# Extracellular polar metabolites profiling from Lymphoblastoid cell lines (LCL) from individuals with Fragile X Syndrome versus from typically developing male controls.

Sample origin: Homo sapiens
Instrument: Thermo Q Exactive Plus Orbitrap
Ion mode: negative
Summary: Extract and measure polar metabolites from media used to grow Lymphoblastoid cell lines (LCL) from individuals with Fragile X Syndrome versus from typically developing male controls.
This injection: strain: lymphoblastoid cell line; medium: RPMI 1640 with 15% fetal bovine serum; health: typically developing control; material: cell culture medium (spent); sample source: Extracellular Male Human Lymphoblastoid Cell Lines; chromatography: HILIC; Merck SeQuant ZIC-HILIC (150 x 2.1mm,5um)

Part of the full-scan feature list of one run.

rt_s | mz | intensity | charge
132 | 508.341 | 5.2e4 | -
132 | 234.099 | 5.1e4 | -
132 | 119.048 | 5.1e4 | -
132 | 276.100 | 4.8e4 | -
132 | 84.044 | 4.6e4 | -
132 | 407.221 | 4.3e5 | 1
132 | 463.283 | 1.7e5 | -
132 | 389.027 | 1.2e5 | -
132 | 522.357 | 1.2e5 | 1
132 | 329.233 | 9.5e4 | -
132 | 421.236 | 8.8e4 | -
132 | 610.373 | 7.9e4 | 1
132 | 492.310 | 6.1e4 | 1
133 | 333.593 | 4.5e5 | -
133 | 117.033 | 3.2e5 | -
133 | 396.087 | 3.1e5 | 1
133 | 165.040 | 2.3e5 | -
133 | 171.059 | 2.0e5 | -
133 | 158.060 | 1.7e5 | -
133 | 355.073 | 1.5e5 | 1
133 | 193.048 | 1.4e5 | -
133 | 417.074 | 1.3e5 | -
133 | 474.134 | 1.2e5 | 1
133 | 84.019 | 1.1e5 | -
133 | 137.046 | 1.1e5 | -
133 | 174.055 | 8.7e4 | -
133 | 423.252 | 7.5e4 | 1
133 | 152.995 | 7.0e4 | -
133 | 146.046 | 6.5e4 | -
133 | 436.283 | 5.5e4 | -
133 | 431.022 | 5.1e4 | -
133 | 487.152 | 5.1e4 | -
133 | 465.116 | 4.6e4 | -
134 | 568.362 | 8.1e4 | 1
134 | 689.173 | 5.8e4 | -
134 | 461.268 | 5.0e4 | -
135 | 114.037 | 2.6e5 | -
135 | 540.331 | 1.7e5 | 1
135 | 74.005 | 8.1e4 | -
135 | 288.620 | 7.6e4 | -
135 | 136.998 | 5.0e4 | -
135 | 570.342 | 1.8e5 | 1
135 | 480.310 | 8.1e4 | 1
135 | 492.127 | 7.6e4 | -
135 | 236.038 | 6.9e4 | -
135 | 468.249 | 5.6e4 | -
135 | 513.180 | 5.1e4 | -
136 | 277.018 | 1.8e5 | 1
136 | 155.107 | 1.6e5 | -
136 | 305.097 | 7.7e4 | -
136 | 311.223 | 7.6e4 | -
136 | 185.118 | 6.7e4 | -
136 | 112.998 | 6.6e4 | -
136 | 116.070 | 5.6e4 | -
136 | 258.109 | 4.7e4 | -
136 | 431.218 | 4.6e4 | -
137 | 494.326 | 1.8e5 | 1
137 | 381.205 | 1.3e5 | 1
137 | 395.220 | 7.6e4 | -
137 | 464.277 | 6.9e4 | 1
137 | 288.255 | 6.1e4 | -
137 | 542.347 | 6.0e4 | -
138 | 351.033 | 2.0e5 | 1
138 | 554.311 | 1.1e5 | 1
138 | 163.075 | 1.1e5 | -
138 | 407.037 | 9.2e4 | 1
138 | 615.232 | 3.7e5 | 1
139 | 233.093 | 3.0e5 | 1
139 | 281.060 | 2.4e5 | 2
139 | 329.094 | 1.8e5 | 1
139 | 107.049 | 1.3e5 | -
139 | 141.091 | 1.1e5 | -
139 | 542.311 | 9.3e4 | -
139 | 329.650 | 7.5e4 | -
139 | 154.061 | 7.0e4 | -
139 | 109.003 | 6.9e4 | -
139 | 123.030 | 6.6e4 | -
139 | 106.048 | 6.1e4 | -
139 | 178.073 | 6.1e4 | -
139 | 217.084 | 6.0e4 | -
139 | 162.892 | 5.6e4 | -
139 | 219.088 | 5.2e4 | -
139 | 219.175 | 5.1e4 | -
139 | 528.295 | 1.2e5 | 1
139 | 392.090 | 1.1e5 | -
141 | 362.189 | 1.9e5 | 2
141 | 734.148 | 1.2e5 | -
141 | 363.048 | 1.1e5 | 1
141 | 137.071 | 9.6e4 | -
141 | 291.125 | 6.8e4 | 2
141 | 125.071 | 6.4e4 | -
141 | 140.071 | 6.0e4 | -
141 | 99.924 | 4.7e4 | -
141 | 319.076 | 5.5e4 | -
141 | 449.327 | 5.3e4 | 1
141 | 230.013 | 4.8e4 | -
141 | 583.257 | 4.6e4 | 1
142 | 430.144 | 1.4e5 | 1
142 | 242.105 | 1.0e5 | -
142 | 725.385 | 8.9e4 | -
